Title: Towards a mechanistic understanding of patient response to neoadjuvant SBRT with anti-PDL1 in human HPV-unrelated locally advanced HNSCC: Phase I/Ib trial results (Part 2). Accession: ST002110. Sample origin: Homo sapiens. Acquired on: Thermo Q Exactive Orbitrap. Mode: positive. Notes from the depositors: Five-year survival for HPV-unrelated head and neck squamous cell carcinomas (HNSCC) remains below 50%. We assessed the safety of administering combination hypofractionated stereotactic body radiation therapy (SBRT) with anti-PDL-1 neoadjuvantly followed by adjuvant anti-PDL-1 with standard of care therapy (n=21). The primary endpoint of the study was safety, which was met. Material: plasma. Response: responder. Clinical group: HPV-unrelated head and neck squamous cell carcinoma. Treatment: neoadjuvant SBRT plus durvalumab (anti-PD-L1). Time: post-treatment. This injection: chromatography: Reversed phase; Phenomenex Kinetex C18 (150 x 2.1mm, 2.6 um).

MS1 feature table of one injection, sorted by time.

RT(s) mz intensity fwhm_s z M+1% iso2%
37 826.804 3.4e5 1 - - -
37 680.868 3.1e5 2 - - -
37 111.537 1.5e5 4 - - -
37 139.497 1.4e5 1 - - -
37 550.842 1.1e5 2 - - -
37 236.908 7.7e4 1 - - -
38 612.881 3.8e5 2 1 24 -
38 801.835 3.6e5 2 - - -
38 304.895 3.6e5 2 - - -
38 968.796 2.7e5 1 - - -
38 903.817 2.2e5 1 - - -
38 748.856 2.2e5 1 - - -
38 730.839 2.1e5 1 - - -
38 440.870 2.0e5 2 - - -
38 372.883 1.6e5 2 - - -
38 508.857 1.6e5 2 - - -
38 563.879 1.5e5 2 - - -
38 816.843 1.4e5 1 - - -
38 707.839 1.1e5 1 - - -
38 576.845 1.0e5 2 - - -
38 597.873 3.6e5 1 - - -
38 835.829 3.5e5 1 - - -
38 869.823 2.7e5 1 - - -
38 395.038 2.3e5 2 - - -
38 516.997 2.0e5 1 - - -
38 336.015 1.8e5 2 - - -
38 449.010 1.7e5 1 - - -
38 531.013 1.4e5 2 - - -
38 157.083 1.4e5 3 - - -
38 129.052 1.2e5 3 - - -
38 644.832 1.1e5 1 - - -
38 268.961 9.3e4 2 - - -
38 669.371 3.9e5 1 - - -
38 642.862 3.9e5 1 - - -
38 703.364 3.6e5 1 - - -
38 812.831 3.6e5 1 - - -
38 313.035 3.5e5 2 - - -
38 854.811 3.1e5 1 - - -
38 175.144 2.3e5 2 - - -
38 259.064 2.2e5 2 - - -
38 205.092 2.1e5 1 - - -
38 608.868 1.9e5 2 - - -
38 463.025 1.8e5 2 - - -
38 245.048 1.8e5 2 - - -
38 183.110 1.7e5 2 - - -
38 170.092 1.6e5 3 - - -
38 381.023 1.3e5 2 - - -
38 132.987 1.0e5 2 - - -
39 504.868 2.6e5 2 - - -
39 189.134 2.5e5 2 - - -
39 263.013 2.4e5 2 - - -
39 188.176 2.3e5 2 - - -
39 829.810 1.9e5 1 - - -
39 306.976 1.8e5 3 - - -
39 255.120 1.7e5 3 - - -
39 82.026 1.2e5 2 - - -
39 193.131 1.1e5 2 - - -
39 186.912 2.2e5 2 - - -
39 278.893 2.1e5 1 - - -
39 84.911 1.0e5 1 - - -
39 654.714 3.0e5 1 - - -
39 121.974 2.4e5 1 - - -
40 280.847 4.0e5 1 - - -
40 274.791 4.0e5 1 - - -
40 250.996 3.9e5 1 - - -
40 220.066 3.4e5 1 - - -
40 329.923 3.4e5 1 - - -
40 155.043 3.3e5 2 - - -
40 154.880 2.5e5 1 - - -
40 298.052 2.4e5 5 - - -
40 221.988 2.4e5 1 - - -
40 282.844 2.1e5 1 - - -
40 221.025 1.8e5 1 - - -
40 368.909 1.7e5 1 - - -
40 338.805 1.7e5 1 - - -
40 320.034 1.0e5 2 - - -
40 158.003 6.3e4 2 - - -
40 163.110 4.0e5 1 - - -
40 273.961 3.0e5 1 - - -
40 674.905 2.5e5 1 - - -
40 180.904 1.8e5 2 - - -
40 126.022 3.9e5 4 - - -
40 119.083 2.4e5 2 - - -
40 276.985 1.0e5 1 - - -
41 79.042 3.8e5 2 - - -
41 276.118 2.6e5 3 - - -
41 102.066 2.4e5 2 - - -
41 271.074 4.1e5 1 - - -
41 68.997 4.1e5 1 - - -
41 434.216 4.0e5 1 - - -
41 258.109 3.7e5 2 - - -
41 267.058 3.6e5 1 - - -
41 194.117 3.1e5 1 - - -
41 248.149 2.9e5 2 - - -
41 69.070 2.9e5 2 - - -
41 189.039 2.6e5 1 - - -
41 153.041 2.5e5 1 - - -
41 134.081 2.4e5 2 - - -
41 189.123 2.4e5 1 - - -
41 111.005 2.4e5 1 - - -
41 282.082 2.3e5 1 - - -
41 597.052 1.8e5 1 - - -
41 719.029 1.8e5 2 - - -
41 570.965 1.8e5 2 - - -
41 149.060 1.7e5 2 - - -
41 762.992 1.7e5 2 - - -
41 789.077 1.6e5 1 - - -
41 638.498 1.6e5 1 - - -
41 177.039 1.6e5 1 - - -
41 134.045 1.6e5 2 - - -
41 176.128 1.3e5 1 - - -
42 146.060 4.0e5 2 - - -
42 328.102 4.0e5 1 - - -
42 133.061 3.7e5 4 - - -
42 143.034 3.6e5 2 - - -
42 813.078 3.4e5 1 - - -
42 103.054 3.3e5 1 - - -
42 144.081 3.3e5 2 - - -
42 197.006 3.3e5 2 - - -
42 232.154 3.2e5 1 - - -
42 380.095 2.7e5 1 - - -
42 162.058 2.6e5 1 - - -
42 293.097 2.6e5 2 - - -
42 358.113 2.5e5 1 - - -
42 82.002 2.3e5 1 - - -
42 91.054 2.2e5 1 - - -
42 121.065 2.1e5 1 - - -
42 446.001 1.7e5 2 - - -
42 213.147 1.5e5 8 - - -
42 103.955 1.4e5 1 - - -
42 114.055 1.3e5 2 - - -
42 124.087 8.2e4 9 - - -
42 527.001 3.8e5 2 - - -
42 637.017 3.2e5 2 - - -
42 423.007 3.0e5 2 - - -
42 743.854 2.9e5 1 - - -
42 655.987 2.5e5 1 - - -
42 463.960 2.0e5 2 - - -
42 278.024 2.0e5 4 - - -
42 462.962 1.9e5 2 - - -
42 459.953 1.7e5 2 - - -
42 173.078 1.6e5 2 - - -
42 334.975 1.5e5 3 - - -
42 154.123 1.5e5 2 - - -
42 393.982 1.4e5 1 - - -
42 171.099 1.3e5 24 - - -
42 287.979 4.1e5 1 - - -
42 727.834 3.9e5 2 1 15 -
42 673.849 3.8e5 3 - - -
42 289.980 3.8e5 2 - - -
42 761.829 3.2e5 2 - - -
42 227.079 2.9e5 3 - - -
42 733.833 2.3e5 2 - - -
42 415.964 1.9e5 1 - - -
42 460.961 1.8e5 2 - - -
42 495.930 1.7e5 1 - - -
42 291.975 1.5e5 1 - - -
42 261.130 1.4e5 2 - - -
42 301.141 1.3e5 2 - - -
42 332.004 1.3e5 1 - - -
43 70.013 7.5e4 4 - - -
43 318.013 5.1e4 2 - - -
43 167.013 3.6e5 8 - - -
43 417.061 3.4e5 4 - - -
43 191.040 2.5e5 1 - - -
43 261.010 2.3e5 2 - - -
43 274.954 2.1e5 2 - - -
43 125.986 2.0e5 4 - - -
43 816.821 2.0e5 2 - - -
43 138.906 1.9e5 1 - - -
43 318.935 1.8e5 2 - - -
43 123.040 1.7e5 10 - - -
43 838.802 1.7e5 2 - - -
43 140.903 1.3e5 1 - - -
43 151.035 1.2e5 10 - - -
43 367.892 1.1e5 4 - - -
43 378.938 1.0e5 2 - - -
43 96.922 1.0e5 1 - - -
43 674.713 9.3e4 3 - - -
43 156.984 8.7e4 4 - - -
43 176.953 7.6e4 2 - - -
43 185.128 7.3e4 3 - - -
43 494.969 7.2e4 2 - - -
43 473.992 5.8e4 1 - - -
43 191.017 5.7e4 2 - - -
43 314.962 5.5e4 4 - - -
43 246.170 4.2e4 2 - - -
43 734.736 3.7e4 3 - - -
44 872.748 3.1e5 3 - - -
44 164.930 3.1e5 2 - - -
44 716.699 2.9e5 2 1 18 30
44 356.956 2.8e5 2 - - -
44 336.944 2.4e5 4 - - -
44 756.717 1.8e5 2 - - -
44 124.897 1.4e5 2 - - -
44 126.895 1.3e5 2 - - -
44 894.729 1.1e5 1 - - -
44 249.060 7.9e4 2 - - -
44 215.983 7.6e4 6 - - -
44 377.377 4.8e4 4 - - -
44 155.154 3.8e4 3 - - -
44 638.763 3.1e5 6 - - -
44 167.047 1.0e5 3 - - -
44 198.010 4.8e4 3 - - -
44 144.138 3.5e4 2 - - -
45 674.807 3.1e5 4 - - -
45 655.801 1.7e5 3 1 23 -
45 657.818 1.2e5 6 - - -
45 673.813 1.0e5 3 - - -
45 539.867 7.8e4 5 - - -
45 131.010 4.4e4 3 - - -
45 228.232 3.4e4 2 - - -
45 677.784 1.6e5 4 - - -
45 750.813 6.5e4 3 - - -
45 375.878 4.6e4 2 - - -
45 169.122 3.8e4 2 - - -
45 712.752 4.1e5 4 1 15 -
45 318.956 3.2e5 3 - - -
45 177.102 1.8e5 2 - - -
45 192.053 1.7e5 3 - - -
45 487.871 1.0e5 4 - - -
45 148.039 6.1e4 2 - - -
45 189.066 4.5e4 2 - - -
45 444.852 4.3e4 5 - - -
45 85.763 3.4e4 3 - - -
45 97.076 1.6e5 11 - - -
45 844.752 8.4e4 4 - - -
45 95.044 4.3e4 4 - - -
45 186.034 3.5e4 2 - - -
46 75.080 7.8e4 4 - - -
46 304.024 6.7e4 7 - - -
46 748.696 6.6e4 4 - - -
46 169.086 4.4e4 3 - - -
46 240.008 4.2e4 14 - - -
46 863.721 4.0e4 4 - - -
46 297.056 3.5e4 2 - - -
46 322.948 1.3e5 8 - - -
46 210.009 7.8e4 8 - - -
46 249.018 6.4e4 7 - - -
46 306.912 5.4e4 7 - - -
46 165.983 3.3e4 6 - - -
46 298.949 3.2e4 4 - - -
46 187.931 3.0e4 2 - - -
47 216.981 3.4e5 6 - - -
47 139.018 2.5e5 8 - - -
47 172.956 2.4e5 8 - - -
47 111.039 2.4e5 7 - - -
47 111.007 2.0e5 3 - - -
47 272.007 1.8e5 6 - - -
47 169.006 1.4e5 6 - - -
47 281.922 1.4e5 9 - - -
47 548.983 1.3e5 4 - - -
47 172.004 1.2e5 7 - - -
47 213.982 1.0e5 3 - - -
47 281.008 8.2e4 10 - - -
47 295.024 7.3e4 6 - - -
47 174.953 6.3e4 7 - - -
47 348.936 5.7e4 7 - - -
47 217.979 5.2e4 6 - - -
47 110.522 5.1e4 3 - - -
47 171.006 4.0e4 5 - - -
47 347.938 3.5e4 2 - - -
47 195.087 2.9e4 8 - - -
47 175.954 3.6e5 9 - - -
47 687.828 2.2e5 6 1 13 -
47 431.000 1.4e5 4 - - -
47 313.034 1.4e5 6 - - -
47 218.978 1.2e5 8 - - -
47 527.002 1.1e5 2 - - -
47 177.951 1.1e5 9 - - -
47 689.844 9.1e4 8 - - -
47 701.845 6.3e4 7 - - -
47 282.930 6.1e4 6 - - -
47 231.993 6.0e4 6 - - -
47 307.910 5.8e4 5 - - -
47 236.956 5.4e4 8 - - -
47 672.830 5.1e4 3 - - -
47 324.946 4.6e4 7 - - -
47 857.041 4.3e4 3 - - -
47 645.817 4.2e4 2 - - -
47 199.180 4.1e4 15 - - -
47 645.008 4.0e4 2 - - -
47 237.087 3.2e4 19 - - -
47 262.997 2.3e5 10 - - -
47 763.827 2.2e5 2 - - -
47 388.955 7.8e4 7 - - -
47 283.919 5.9e4 7 - - -
47 232.521 5.7e4 9 - - -
47 232.988 5.5e4 5 - - -
47 112.520 5.0e4 6 - - -
47 561.936 4.4e4 2 - - -
47 354.284 3.8e4 29 - - -
47 155.003 3.8e4 5 - - -
48 423.007 2.7e5 4 - - -
48 331.006 2.7e5 13 - - -
48 463.960 2.3e5 4 - - -
48 621.052 2.0e5 2 - - -
48 462.962 2.0e5 4 - - -
48 133.032 1.8e5 2 - - -
48 495.930 1.6e5 4 - - -
48 99.092 1.6e5 5 - - -
48 431.029 1.5e5 3 - - -
48 655.988 1.3e5 3 1 33 -
48 157.021 1.3e5 6 - - -
48 460.961 1.1e5 4 - - -
48 623.027 8.3e4 4 - - -
48 835.059 7.7e4 3 - - -
48 164.136 7.1e4 61 - - -
48 129.102 6.7e4 4 - - -
48 652.988 6.6e4 3 - - -
48 94.546 5.8e4 3 - - -
48 196.016 5.6e4 7 - - -
48 741.011 5.3e4 4 - - -
48 104.053 5.2e4 4 - - -
48 444.987 4.5e4 5 - - -
48 99.014 4.4e4 1 - - -
48 111.092 4.1e4 5 - - -
48 190.049 4.0e4 6 - - -
48 444.973 3.7e4 3 - - -
48 101.107 3.7e4 2 - - -
48 89.079 3.7e4 5 - - -
48 506.995 3.5e4 1 - - -
48 286.982 3.3e4 3 - - -
48 445.974 3.3e4 2 - - -
48 141.994 1.7e5 7 - - -
48 127.979 1.1e5 7 - - -
48 654.988 9.7e4 3 - - -
48 333.001 9.3e4 13 - - -
48 637.017 9.3e4 3 - - -
48 455.959 8.3e4 4 - - -
48 616.036 5.4e4 2 - - -
48 677.969 5.4e4 3 - - -
48 520.984 5.4e4 4 - - -
48 181.049 4.8e4 4 - - -
48 127.087 4.5e4 3 - - -
48 163.039 4.1e4 2 - - -
48 486.936 3.6e4 3 - - -
48 135.003 7.4e4 3 - - -
48 183.020 6.1e4 6 - - -
48 205.086 4.9e4 23 - - -
48 138.995 3.9e4 6 - - -
48 642.987 3.3e4 7 - - -
48 385.956 3.2e4 3 - - -
49 117.102 3.2e5 4 - - -
49 450.959 2.1e5 6 - - -
49 181.014 1.5e5 6 - - -
49 301.003 1.1e5 10 - - -
49 329.006 7.3e4 14 - - -
49 108.023 6.7e4 6 - - -
49 109.521 5.3e4 6 - - -
49 72.044 5.1e4 11 - - -
49 277.972 4.9e4 8 - - -
49 140.991 3.8e4 6 - - -
49 190.979 3.1e4 4 - - -
49 106.086 1.3e5 4 - - -
49 89.071 9.5e4 7 - - -
49 106.520 4.5e4 5 - - -
49 497.927 4.2e4 6 - - -
49 297.056 3.7e4 2 - - -
49 171.034 3.5e4 3 - - -
49 102.013 3.5e4 4 - - -
49 134.039 1.9e5 6 - - -
49 140.996 1.6e5 7 - - -
49 180.034 9.5e4 3 - - -
49 184.026 7.1e4 3 - - -
49 87.055 6.8e4 41 - - -
49 342.029 6.6e4 5 - - -
49 90.091 6.2e4 6 - - -
49 168.982 5.7e4 9 - - -
49 387.957 5.4e4 6 - - -
49 237.955 5.4e4 8 - - -
49 162.034 4.6e4 5 - - -
49 155.994 4.3e4 4 - - -
49 132.531 4.2e4 3 - - -
49 233.982 3.3e4 3 - - -
49 176.983 3.3e4 2 - - -
49 153.993 3.1e4 4 - - -
50 113.071 1.4e5 15 - - -
50 183.029 6.7e4 3 - - -
50 264.964 6.5e4 5 - - -
50 307.024 5.7e4 9 - - -
50 145.097 5.3e4 6 - - -
50 211.008 4.2e4 5 - - -
50 110.522 3.5e4 1 - - -
50 130.988 2.9e4 3 - - -
50 181.033 8.4e4 4 - - -
50 159.013 7.1e4 4 - - -
50 142.991 7.1e4 47 - - -
50 315.079 5.5e4 12 - - -
50 227.009 5.0e4 6 - - -
50 299.932 5.0e4 3 - - -
50 199.008 4.5e4 4 - - -
50 140.082 4.3e4 21 - - -
50 145.990 3.7e4 4 - - -
50 226.012 3.7e4 2 - - -
50 347.928 3.4e4 4 - - -
50 97.514 3.4e4 3 - - -
50 199.029 3.3e4 3 - - -
50 240.034 3.3e4 3 - - -
50 130.978 4.8e4 11 - - -
